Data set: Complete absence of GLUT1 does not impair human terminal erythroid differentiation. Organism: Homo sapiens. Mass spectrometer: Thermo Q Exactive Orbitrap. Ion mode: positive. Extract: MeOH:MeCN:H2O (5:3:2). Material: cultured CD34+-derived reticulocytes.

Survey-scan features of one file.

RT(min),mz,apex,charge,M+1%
0.19,141.935,6.7e3,-,-
0.20,66.492,7.7e3,-,-
0.20,77.002,6.9e3,-,-
0.22,97.010,1.0e4,-,-
0.22,70.515,9.8e3,-,-
0.24,80.949,2.3e4,-,-
0.24,152.962,7.8e3,-,-
0.24,259.112,7.4e3,-,-
0.25,155.070,1.1e4,-,-
0.25,165.091,7.6e3,-,-
0.25,187.134,7.6e3,-,-
0.25,117.091,7.5e3,-,-
0.25,101.012,7.5e3,-,-
0.25,155.967,7.2e3,-,-
0.25,148.039,7.1e3,-,-
0.25,160.972,7.1e3,-,-
0.25,324.217,6.8e3,-,-
0.25,131.070,6.7e3,-,-
0.26,179.093,5.8e4,-,-
0.26,195.101,1.1e4,-,-
0.26,81.045,8.1e3,-,-
0.27,149.953,1.5e4,-,-
0.27,182.118,9.5e3,-,-
0.27,103.039,7.5e3,-,-
0.28,96.056,1.6e4,-,-
0.28,112.051,9.5e3,-,-
0.29,100.064,6.0e4,-,-
0.29,147.076,1.0e4,-,-
0.29,128.118,9.4e3,-,-
0.30,90.009,1.3e4,-,-
0.30,135.003,8.8e3,-,-
0.30,120.056,8.2e3,-,-
0.30,102.971,6.3e3,-,-
0.31,91.028,1.1e4,-,-
0.31,70.074,8.5e3,-,-
0.31,193.122,8.4e3,-,-
0.31,146.081,7.4e3,-,-
0.32,80.948,1.9e4,-,-
0.32,152.047,8.9e3,-,-
0.33,79.997,9.9e3,-,-
0.33,130.017,7.9e3,-,-
0.33,97.009,1.1e4,-,-
0.33,596.136,9.5e3,-,-
0.33,183.962,8.3e3,-,-
0.33,119.086,8.3e3,-,-
0.33,154.097,7.7e3,-,-
0.33,156.982,7.5e3,-,-
0.33,258.886,7.5e3,-,-
0.34,151.950,9.5e3,-,-
0.34,121.029,9.2e3,-,-
0.34,172.169,7.5e3,-,-
0.34,178.035,6.7e3,-,-
0.35,150.044,9.2e3,-,-
0.35,74.069,8.4e3,-,-
0.35,187.960,7.3e3,-,-
0.35,127.050,7.0e3,-,-
0.36,195.101,1.4e4,-,-
0.36,138.066,1.2e4,-,-
0.36,429.088,9.9e3,-,-
0.36,269.247,9.3e3,-,-
0.36,153.959,6.9e3,-,-
0.37,179.107,7.8e3,-,-
0.37,113.035,7.3e3,-,-
0.37,95.061,6.8e3,-,-
0.37,142.939,6.8e3,-,-
0.38,90.009,1.3e4,-,-
0.38,226.954,9.5e3,-,-
0.39,137.082,1.4e4,-,-
0.39,142.097,7.6e3,-,-
0.39,187.134,6.7e3,-,-
0.40,155.081,8.0e3,-,-
0.40,101.012,7.7e3,-,-
0.40,124.051,7.2e3,-,-
0.41,141.066,9.6e3,-,-
0.41,201.972,7.6e3,-,-
0.41,86.080,7.4e3,-,-
0.41,106.050,6.5e3,-,-
0.42,129.139,7.3e3,-,-
0.43,165.091,8.3e3,-,-
0.43,313.273,8.1e3,-,-
0.43,100.087,7.9e3,-,-
0.43,160.965,6.6e3,-,-
0.44,80.949,2.2e4,-,-
0.44,195.101,1.0e4,-,-
0.44,86.506,9.0e3,-,-
0.44,95.050,7.6e3,-,-
0.46,276.896,8.0e3,-,-
0.48,115.076,2.0e4,-,-
0.48,97.077,1.3e4,-,-
0.48,596.136,7.1e3,-,-
0.48,91.051,6.4e3,-,-
0.49,88.113,9.4e3,-,-
0.50,97.029,1.0e4,-,-
0.50,137.060,9.8e3,-,-
0.50,135.081,8.3e3,-,-
0.50,142.086,7.3e3,-,-
0.51,295.119,5.0e4,-,-
0.51,297.115,3.0e4,-,-
0.51,66.492,7.8e3,-,-
0.51,102.616,5.4e4,-,-
0.51,329.095,2.2e4,-,-
0.51,90.009,2.1e4,-,-
0.51,331.092,1.8e4,-,-
0.53,225.205,3.0e5,1,12
0.53,293.118,6.5e4,-,-
0.53,303.147,4.9e4,-,-
0.53,256.134,3.5e4,-,-
0.53,102.617,1.4e5,-,-
0.53,71.575,1.4e5,-,-
0.53,186.196,1.1e5,-,-
0.53,168.147,8.6e4,-,-
0.53,308.133,4.1e4,-,-
0.53,88.510,3.1e4,-,-
0.53,236.061,2.5e4,-,-
0.53,77.002,1.8e4,-,-
0.54,71.530,2.1e5,-,-
0.54,271.197,1.7e5,1,15
0.54,307.653,1.5e5,2,21
0.54,172.181,1.5e5,-,-
0.54,205.438,8.4e4,-,-
0.54,261.169,4.9e4,-,-
0.54,80.089,4.8e4,-,-
0.54,204.111,3.9e4,-,-
0.54,200.766,2.8e4,-,-
0.55,78.082,8.8e4,-,-
0.55,81.521,8.0e4,-,-
0.55,91.505,4.4e4,-,-
0.55,291.639,4.1e4,-,-
0.55,165.113,3.2e4,-,-
0.55,77.074,2.5e4,-,-
0.55,216.137,2.4e4,-,-
0.55,300.645,2.4e4,-,-
0.55,113.109,2.3e4,-,-
0.55,227.944,2.0e4,-,-
0.55,141.006,1.8e5,-,-
0.55,65.074,1.5e5,-,-
0.55,90.508,1.3e5,-,-
0.55,70.066,1.3e5,-,-
0.55,117.991,1.3e5,-,-
0.55,343.144,9.2e4,-,-
0.55,188.115,8.8e4,-,-
0.55,143.004,8.1e4,-,-
0.55,91.543,6.5e4,-,-
0.55,159.014,5.5e4,-,-
0.55,183.149,4.1e4,-,-
0.55,119.988,4.0e4,-,-
0.55,179.981,3.7e4,-,-
0.55,116.962,2.8e4,-,-
0.55,328.120,2.6e4,-,-
0.55,129.576,1.8e4,-,-
0.56,182.962,3.0e5,-,-
0.56,126.595,3.0e5,-,-
0.56,71.532,2.1e5,-,-
0.56,149.597,2.0e5,-,-
0.56,124.041,1.5e5,-,-
0.56,91.015,1.2e5,-,-
0.56,86.097,1.1e5,-,-
0.56,89.108,9.7e4,-,-
0.56,142.035,7.1e4,-,-
0.56,94.592,6.9e4,-,-
0.56,86.079,5.4e4,-,-
0.56,115.123,5.2e4,-,-
0.56,80.540,5.1e4,-,-
0.56,244.947,4.9e4,-,-
0.56,88.991,4.8e4,-,-
0.56,297.135,4.6e4,-,-
0.56,105.004,4.4e4,-,-
0.56,136.024,4.1e4,-,-
0.56,132.578,4.0e4,-,-
0.56,91.007,3.9e4,-,-
0.56,127.096,3.8e4,-,-
0.56,72.530,3.8e4,-,-
0.56,90.009,3.8e4,-,-
0.56,161.029,3.7e4,-,-
0.56,69.984,3.7e4,-,-
0.56,178.618,3.2e4,-,-
0.56,258.144,2.0e4,-,-
0.56,68.983,2.8e5,-,-
0.56,86.993,2.3e5,-,-
0.56,218.983,2.2e5,-,-
0.56,265.015,2.1e5,1,25
0.56,94.547,2.0e5,-,-
0.56,214.140,1.6e5,-,-
0.56,268.948,1.4e5,1,28
0.56,75.033,1.3e5,-,-
0.56,75.092,1.2e5,-,-
0.56,305.148,1.0e5,-,-
0.56,243.650,9.9e4,2,19
0.56,124.024,9.8e4,-,-
0.56,229.099,8.5e4,-,-
0.56,118.035,8.3e4,-,-
0.56,255.939,7.9e4,-,-
0.56,89.546,7.5e4,-,-
0.56,231.971,7.4e4,-,-
0.56,184.960,7.4e4,-,-
0.56,183.963,7.2e4,-,-
0.56,98.097,7.1e4,-,-
0.56,65.012,6.9e4,-,-
0.56,220.981,6.9e4,-,-
0.56,66.020,6.8e4,-,-
0.56,234.181,5.9e4,-,-
0.56,385.177,5.6e4,1,34
0.56,246.119,5.6e4,-,-
0.56,122.071,5.4e4,-,-
0.56,80.035,5.2e4,-,-
0.56,156.014,5.1e4,-,-
0.56,119.014,5.0e4,-,-
0.56,95.546,4.8e4,-,-
0.56,144.957,4.4e4,-,-
0.56,221.124,4.4e4,-,-
0.56,314.953,4.3e4,-,-
0.56,286.958,3.8e4,-,-
0.56,87.994,3.6e4,-,-
0.56,149.953,3.5e4,-,-
0.56,165.051,3.3e4,-,-
0.56,221.931,3.1e4,-,-
0.56,187.623,2.8e4,-,-
0.56,150.099,2.4e4,-,-
0.57,318.937,3.0e5,-,-
0.57,116.071,2.3e5,-,-
0.57,268.960,2.1e5,-,-
0.57,250.950,1.9e5,-,-
0.57,133.097,1.9e5,-,-
0.57,139.098,8.1e4,-,-
0.57,115.087,7.1e4,-,-
0.57,169.113,6.8e4,-,-
0.57,141.051,3.6e4,-,-
0.57,386.924,1.7e5,-,-
0.57,141.139,1.5e5,-,-
0.57,206.954,1.2e5,-,-
0.57,135.003,1.0e5,-,-
0.57,358.903,6.0e4,-,-
0.57,198.196,4.6e4,-,-
0.57,85.040,4.5e4,-,-
0.58,356.905,3.2e5,-,-
0.58,680.868,2.9e5,-,-
0.58,304.892,2.6e5,-,-
0.58,492.880,2.5e5,-,-
0.58,696.842,2.4e5,1,19
0.58,628.855,2.3e5,-,-
0.58,560.868,2.3e5,-,-
0.58,748.855,2.1e5,-,-
0.58,177.061,1.9e5,-,-
0.58,764.829,1.9e5,-,-
0.58,440.867,1.7e5,-,-
0.58,816.843,1.6e5,-,-
0.58,169.095,1.6e5,-,-
0.58,832.817,1.6e5,-,-
0.58,298.187,1.5e5,-,-
0.58,884.830,1.2e5,-,-
0.58,900.804,1.2e5,-,-
0.58,372.879,1.2e5,-,-
0.58,780.804,1.1e5,-,-
0.58,576.842,1.1e5,-,-
0.58,644.828,1.1e5,-,-
0.58,508.855,9.0e4,-,-
0.58,236.905,8.1e4,-,-
0.58,127.123,8.0e4,-,-
0.58,130.136,7.2e4,-,-
0.58,124.096,5.8e4,-,-
0.58,213.207,4.0e4,-,-
0.59,147.162,2.0e5,-,-
0.59,794.812,1.9e5,-,-
0.59,726.824,1.8e5,-,-
0.59,200.041,1.3e5,-,-
0.59,744.845,8.1e4,-,-
0.59,301.141,4.4e4,-,-
0.59,206.886,3.1e5,-,-
0.59,176.936,3.1e5,-,-
0.59,886.760,2.9e5,-,-
0.59,342.861,2.6e5,-,-
0.59,623.007,2.6e5,-,-
0.59,396.872,2.5e5,-,-
0.59,834.748,1.4e5,-,-
0.59,954.746,1.3e5,-,-
0.59,584.861,1.2e5,-,-
0.59,412.845,1.2e5,-,-
0.59,872.785,9.8e4,-,-
0.60,692.832,3.2e5,-,-
0.60,555.020,3.1e5,-,-
0.60,776.794,3.1e5,-,-
0.60,570.993,2.6e5,-,-
0.60,192.910,2.5e5,-,-
0.60,638.980,2.3e5,-,-
0.60,766.762,1.9e5,-,-
0.60,328.884,1.4e5,-,-
0.60,616.811,1.0e5,-,-
0.60,178.059,1.0e5,-,-
0.60,562.803,2.7e5,-,-
0.60,244.870,1.9e5,-,-
0.60,413.266,9.7e4,-,-
0.61,148.935,2.8e5,-,-
0.61,100.917,2.2e5,-,-
0.61,182.902,1.9e5,-,-
0.61,192.999,1.3e5,-,-
0.61,617.082,3.3e5,-,-
0.61,140.068,2.9e5,-,-
0.61,659.066,2.8e5,-,-
0.61,156.042,2.3e5,-,-
0.61,165.988,2.2e5,-,-
0.61,149.993,2.1e5,-,-
0.61,229.155,1.9e5,-,-
0.61,661.064,1.9e5,-,-
0.61,677.037,1.8e5,-,-
0.61,177.025,1.8e5,-,-
0.61,144.048,1.4e5,-,-
0.61,633.055,1.0e5,-,-
0.62,418.954,3.2e5,-,-
0.62,606.807,3.1e5,-,-
0.62,516.900,3.1e5,-,-
0.62,592.830,3.1e5,-,-
0.62,221.042,2.9e5,-,-
0.62,530.877,2.8e5,-,-
0.62,534.872,2.7e5,-,-
0.62,514.903,2.7e5,-,-
0.62,574.859,2.5e5,-,-
0.62,588.836,2.5e5,-,-
0.62,394.976,2.5e5,-,-
0.62,550.845,2.4e5,-,-
0.62,604.811,2.4e5,-,-
0.62,492.887,2.4e5,-,-
0.62,476.960,2.4e5,-,-
0.62,648.791,2.3e5,-,-
0.62,460.987,2.3e5,-,-
0.62,281.055,2.3e5,-,-
0.62,546.851,2.3e5,-,-
0.62,506.864,2.3e5,-,-
0.62,180.003,2.3e5,-,-
0.62,402.980,2.2e5,-,-
0.62,164.128,2.2e5,-,-
0.62,622.780,2.1e5,-,-
0.62,120.966,1.9e5,-,-
0.62,381.078,1.9e5,-,-
0.62,298.818,1.9e5,-,-
0.62,666.762,1.8e5,-,-
0.62,664.765,1.8e5,-,-
0.62,460.938,1.8e5,-,-
0.62,178.008,1.7e5,-,-
0.62,152.032,1.7e5,-,-
0.62,244.787,1.7e5,-,-
0.62,518.898,1.7e5,-,-
0.62,504.867,1.6e5,-,-
0.62,759.265,1.6e5,-,-
0.62,624.778,1.5e5,-,-
0.62,356.776,1.4e5,-,-
0.62,193.982,1.2e5,-,-
0.62,175.119,1.2e5,-,-
0.62,360.996,1.0e5,-,-
0.62,332.750,3.1e5,-,-
0.62,304.742,3.0e5,-,-
0.62,192.024,2.9e5,-,-
0.62,296.821,2.5e5,-,-
0.62,314.779,2.2e5,-,-
0.62,170.042,2.2e5,-,-
0.62,386.714,1.9e5,-,-
0.62,316.776,1.9e5,-,-
0.62,448.667,1.8e5,-,-
0.62,374.734,1.7e5,-,-
0.62,306.739,1.6e5,-,-
0.62,88.040,1.6e5,-,-
0.62,312.794,1.6e5,-,-
0.62,408.680,1.5e5,-,-
0.62,229.980,1.5e5,-,-
0.62,207.998,1.5e5,-,-
0.62,362.701,1.5e5,-,-
0.62,246.784,1.4e5,-,-
0.62,276.789,1.4e5,-,-
0.62,334.747,1.3e5,-,-
0.62,520.601,1.3e5,-,-
0.62,418.662,1.2e5,-,-
0.62,436.960,1.2e5,-,-
0.62,142.047,1.2e5,-,-
0.62,199.990,1.2e5,-,-
0.62,538.573,1.1e5,-,-
0.62,372.750,1.1e5,-,-
0.62,496.839,1.1e5,-,-
0.62,430.696,1.0e5,-,-
0.62,101.071,9.8e4,-,-
0.62,322.963,9.7e4,-,-
0.62,156.027,9.6e4,-,-
0.62,360.703,8.9e4,-,-
0.62,508.819,8.7e4,-,-
0.63,390.708,3.3e5,-,-
0.63,394.899,2.7e5,-,-
0.63,365.105,2.5e5,-,-
0.63,348.724,2.5e5,-,-
0.63,392.901,2.4e5,-,-
0.63,464.641,2.3e5,-,-
0.63,441.074,2.3e5,-,-
0.63,510.816,2.3e5,-,-
0.63,191.102,2.2e5,-,-
0.63,263.073,2.1e5,-,-
0.63,380.922,2.0e5,-,-
0.63,494.842,1.9e5,-,-
0.63,232.807,1.8e5,-,-
0.63,392.705,1.7e5,-,-
0.63,185.128,1.7e5,-,-
0.63,450.664,1.4e5,-,-
0.63,364.698,1.2e5,-,-
0.63,174.849,1.2e5,-,-
